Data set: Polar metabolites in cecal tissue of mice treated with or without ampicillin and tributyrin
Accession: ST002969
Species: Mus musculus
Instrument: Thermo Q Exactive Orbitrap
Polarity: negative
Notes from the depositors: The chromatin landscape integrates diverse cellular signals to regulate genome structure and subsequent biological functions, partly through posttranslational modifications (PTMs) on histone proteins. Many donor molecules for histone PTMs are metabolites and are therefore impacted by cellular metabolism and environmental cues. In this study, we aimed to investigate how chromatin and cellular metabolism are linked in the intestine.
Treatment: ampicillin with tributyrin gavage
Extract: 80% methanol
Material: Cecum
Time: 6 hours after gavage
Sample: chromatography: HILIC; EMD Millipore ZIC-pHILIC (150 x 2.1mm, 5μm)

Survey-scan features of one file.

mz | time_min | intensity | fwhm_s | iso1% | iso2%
114.936 | 28.64 | 6.1e4 | 10 | - | -
99.020 | 28.68 | 6.8e4 | 14 | - | -
85.030 | 28.68 | 5.3e4 | 32 | - | -
108.020 | 28.68 | 3.7e4 | 22 | - | -
186.078 | 28.68 | 3.6e4 | 8 | - | -
61.009 | 28.71 | 1.3e5 | 6 | - | -
149.994 | 28.71 | 6.0e4 | 14 | - | -
154.087 | 28.71 | 5.8e4 | 47 | - | -
114.936 | 28.74 | 6.5e4 | 6 | - | -
60.978 | 28.77 | 9.7e4 | 8 | - | -
61.997 | 28.81 | 7.1e4 | 85 | - | -
99.020 | 28.84 | 4.0e4 | 10 | - | -
73.000 | 28.87 | 1.6e5 | 20 | - | -
60.979 | 28.91 | 4.4e4 | 8 | - | -
114.936 | 28.94 | 8.1e4 | 6 | - | -
149.994 | 28.97 | 6.1e4 | 18 | - | -
73.000 | 29.00 | 1.6e5 | 16 | - | -
60.977 | 29.04 | 1.4e5 | 22 | - | -
114.936 | 29.04 | 9.2e4 | 10 | - | -
91.030 | 29.07 | 6.6e4 | 22 | - | -
61.009 | 29.17 | 1.5e5 | 12 | - | -
60.978 | 29.20 | 1.5e5 | 10 | - | -
61.008 | 29.23 | 1.4e5 | 6 | - | -
73.000 | 29.40 | 1.6e5 | 28 | - | -
102.056 | 29.46 | 2.2e5 | 99 | - | -
60.977 | 29.50 | 1.5e5 | 14 | - | -
61.008 | 29.50 | 1.2e5 | 8 | - | -
114.936 | 29.53 | 1.1e5 | 8 | - | -
73.001 | 29.60 | 1.6e5 | 8 | - | -
91.030 | 29.63 | 9.2e4 | 16 | - | -
163.062 | 29.63 | 4.0e4 | 10 | - | -
61.008 | 29.66 | 1.6e5 | 12 | - | -
114.936 | 29.66 | 1.2e5 | 8 | - | -
61.008 | 29.76 | 1.4e5 | 8 | - | -
96.009 | 29.83 | 6.3e4 | 134 | - | -
65.014 | 29.92 | 2.7e5 | 8 | - | -
68.014 | 29.92 | 2.0e5 | 8 | - | -
66.010 | 29.92 | 1.3e5 | 8 | - | -
69.009 | 29.92 | 1.2e5 | 8 | - | -
157.052 | 29.92 | 7.7e4 | 8 | - | -
91.022 | 29.92 | 6.7e4 | 12 | - | -
